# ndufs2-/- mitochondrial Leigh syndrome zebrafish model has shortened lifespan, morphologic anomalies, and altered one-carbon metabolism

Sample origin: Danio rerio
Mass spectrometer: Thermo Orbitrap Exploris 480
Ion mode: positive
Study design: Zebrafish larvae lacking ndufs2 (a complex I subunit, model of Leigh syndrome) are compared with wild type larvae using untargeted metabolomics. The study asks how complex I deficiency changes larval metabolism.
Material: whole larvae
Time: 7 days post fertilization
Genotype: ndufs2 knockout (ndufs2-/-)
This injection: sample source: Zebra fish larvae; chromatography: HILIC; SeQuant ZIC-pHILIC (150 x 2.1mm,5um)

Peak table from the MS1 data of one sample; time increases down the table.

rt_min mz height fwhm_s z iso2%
3.08 874.502 9.0e4 26 - -
3.08 114.055 8.8e4 17 - -
3.08 744.496 8.6e4 16 - -
3.08 864.576 8.5e4 17 - -
3.10 778.567 1.2e5 46 - -
3.10 842.640 1.0e5 9 - -
3.10 119.126 1.0e5 60 - -
3.10 89.843 8.4e4 13 - -
3.12 99.055 1.9e5 109 - -
3.12 97.040 1.5e5 180 - -
3.12 216.135 9.1e4 24 - -
3.12 765.564 8.7e4 30 - -
3.15 286.311 2.3e5 80 - -
3.15 122.097 1.5e5 57 - -
3.15 146.981 8.4e4 16 - -
3.17 810.603 1.9e6 43 1 -
3.17 180.088 1.8e6 67 - -
3.17 104.071 1.1e6 109 - -
3.17 208.118 3.9e5 83 - -
3.17 83.061 2.6e5 109 - -
3.17 242.285 1.8e5 86 - -
3.17 816.705 1.5e5 97 - -
3.17 115.063 1.1e5 14 - -
3.17 355.369 9.9e4 36 - -
3.20 760.564 5.1e5 47 1 -
3.20 820.528 1.4e5 142 - -
3.20 314.182 1.4e5 26 - -
3.22 84.622 1.4e6 62 - -
3.22 971.676 4.0e5 57 1 -
3.22 279.094 3.4e5 183 - -
3.22 796.587 3.1e5 87 - -
3.22 802.634 2.0e5 30 - -
3.22 750.602 1.7e5 62 - -
3.22 806.547 1.7e5 56 1 -
3.22 217.105 1.7e5 54 - -
3.22 204.087 1.6e5 59 - -
3.22 771.514 1.6e5 142 - -
3.22 332.332 1.6e5 33 - -
3.22 186.124 1.4e5 139 - -
3.22 773.530 1.4e5 124 - -
3.22 791.565 1.3e5 66 - -
3.22 822.543 1.2e5 76 - -
3.22 89.843 1.0e5 19 - -
3.22 101.071 9.1e4 26 - -
3.24 139.123 2.5e5 89 - -
3.24 200.184 1.1e5 106 - -
3.24 179.111 9.4e4 27 - -
3.27 280.105 4.7e5 56 - -
3.27 113.116 2.5e5 93 - -
3.27 797.531 1.6e5 140 - -
3.27 806.596 1.4e5 14 - -
3.27 780.591 1.2e5 110 - -
3.27 108.081 1.1e5 50 - -
3.27 570.459 1.1e5 40 - -
3.27 160.097 1.0e5 52 - -
3.29 124.087 7.4e5 36 - -
3.29 213.099 4.4e5 106 - -
3.29 761.612 2.1e5 10 - -
3.29 207.125 1.2e5 99 - -
3.29 101.108 8.5e4 19 - -
3.32 164.092 6.1e5 49 - -
3.32 156.113 1.2e5 102 - -
3.34 162.076 7.0e5 57 - -
3.34 210.088 1.3e5 106 - -
3.34 847.675 9.7e4 13 - -
3.34 95.061 9.0e4 20 - -
3.36 178.108 1.3e6 47 - -
3.36 144.066 9.5e5 44 - -
3.36 804.591 1.6e5 123 - -
3.36 1017.660 1.1e5 36 - -
3.36 785.580 9.7e4 10 - -
3.36 368.426 9.1e4 11 - -
3.41 274.275 6.7e5 107 - -
3.41 760.622 2.0e5 31 - -
3.41 261.190 1.1e5 29 - -
3.41 797.655 9.2e4 13 - -
3.41 676.548 8.6e4 17 - -
3.44 236.078 3.8e5 80 - -
3.44 286.145 1.1e5 26 - -
3.44 716.561 9.4e4 17 - -
3.44 141.114 8.4e4 19 - -
3.46 84.510 5.8e5 9 - -
3.46 194.118 1.5e5 116 - -
3.48 157.134 4.5e5 56 - -
3.48 208.170 2.9e5 140 - -
3.48 772.527 2.8e5 89 - -
3.48 800.551 2.6e5 73 - -
3.48 156.077 2.1e5 104 - -
3.48 226.181 1.6e5 119 - -
3.48 787.569 1.5e5 31 - -
3.48 806.608 1.5e5 37 - -
3.48 275.278 1.4e5 90 - -
3.48 526.433 9.6e4 63 - -
3.48 848.558 9.5e4 10 - -
3.48 82.953 9.1e4 10 - -
3.48 825.562 9.0e4 17 - -
3.48 87.177 8.8e4 33 - -
3.51 760.610 4.2e5 40 - -
3.51 214.092 3.3e5 83 - -
3.51 100.112 3.3e5 110 - -
3.51 272.129 2.7e5 163 - -
3.51 872.559 2.4e5 134 - -
3.51 216.135 1.4e5 23 - -
3.51 155.082 1.3e5 50 - -
3.51 330.228 1.2e5 43 - -
3.51 793.628 1.1e5 56 - -
3.51 806.595 1.1e5 7 - -
3.51 314.182 1.1e5 23 - -
3.51 226.119 9.4e4 17 - -
3.51 685.204 9.0e4 19 - -
3.51 159.077 8.8e4 14 - -
3.53 260.186 6.8e5 43 - -
3.53 114.092 4.0e5 100 - -
3.53 826.574 2.3e5 95 - -
3.53 689.532 1.3e5 130 - -
3.53 703.549 1.2e5 42 - -
3.53 720.546 1.1e5 11 - -
3.53 726.562 9.8e4 30 - -
3.53 690.564 9.8e4 14 - -
3.53 801.686 9.1e4 14 - -
3.53 84.511 9.0e4 10 - -
3.55 84.510 5.5e5 19 - -
3.55 760.569 3.0e5 19 - -
3.55 131.082 2.4e5 50 - -
3.55 153.139 1.2e5 64 - -
3.55 300.202 9.1e4 13 - -
3.58 866.641 1.4e5 44 - -
3.58 254.161 1.2e5 43 - -
3.58 120.102 9.1e4 50 - -
3.60 230.141 4.5e5 109 - -
3.60 104.107 4.4e5 29 - -
3.60 100.087 2.1e5 99 - -
3.60 102.092 1.9e5 97 - -
3.60 824.559 1.9e5 77 - -
3.60 112.087 1.8e5 7 - -
3.60 246.243 1.7e5 116 - -
3.63 89.071 1.2e6 113 - -
3.63 162.059 6.4e5 93 - -
3.63 310.202 1.6e5 139 - -
3.65 231.171 4.1e5 73 - -
3.67 332.219 3.3e5 19 - -
3.70 124.087 8.9e5 23 - -
3.70 88.076 8.0e5 92 - -
3.70 169.134 2.1e5 33 - -
3.70 208.047 1.9e5 26 - -
3.70 167.080 1.6e5 90 - -
3.70 267.186 1.5e5 122 - -
3.70 310.223 1.3e5 13 - -
3.70 750.603 1.1e5 24 - -
3.72 202.181 1.1e6 24 1 -
3.72 302.197 8.4e5 126 - -
3.72 206.103 5.5e5 49 - -
3.72 327.338 2.8e5 44 - -
3.72 101.071 2.7e5 11 - -
3.72 318.301 2.6e5 77 - -
3.72 97.076 1.1e5 27 - -
3.72 151.062 1.0e5 51 - -
3.72 272.186 9.6e4 46 - -
3.72 174.113 9.3e4 13 - -
3.74 165.114 8.8e5 19 - -
3.74 235.112 3.5e5 14 - -
3.74 148.134 3.1e5 9 - -
3.74 289.177 1.4e5 60 - -
3.74 308.234 1.0e5 17 - -
3.77 815.703 2.4e5 90 - -
3.77 223.066 2.1e5 30 - -
3.77 251.103 1.4e5 74 - -
3.77 358.208 1.0e5 27 - -
3.77 812.559 9.7e4 40 - -
3.79 248.171 2.2e5 83 - -
3.79 304.301 1.9e5 127 - -
3.79 332.332 1.5e5 31 - -
3.79 186.113 1.4e5 102 - -
3.79 776.619 1.1e5 19 - -
3.79 527.319 8.5e4 56 - -
3.79 263.140 8.4e4 49 - -
3.82 785.590 1.1e6 30 - -
3.82 184.145 1.0e6 67 1 -
3.82 84.510 4.7e5 21 - -
3.82 238.058 4.6e5 40 - -
3.82 250.052 3.8e5 90 - -
3.82 125.108 3.1e5 67 - -
3.82 84.286 2.7e5 19 - -
3.82 761.567 2.1e5 21 - -
3.82 249.127 2.1e5 16 - -
3.82 168.077 1.7e5 49 - -
3.82 844.656 1.6e5 86 1 -
3.82 873.562 1.4e5 106 - -
3.82 213.124 1.3e5 87 - -
3.82 812.546 1.1e5 64 - -
3.82 704.561 1.0e5 29 - -
3.82 155.155 1.0e5 36 - -
3.82 848.618 1.0e5 20 - -
3.82 874.502 9.4e4 59 - -
3.82 703.549 9.3e4 27 - -
3.84 158.154 2.8e5 59 - -
3.84 224.042 1.8e5 34 - -
3.84 270.149 1.1e5 42 - -
3.84 846.544 1.0e5 49 - -
3.86 827.578 1.5e5 79 - -
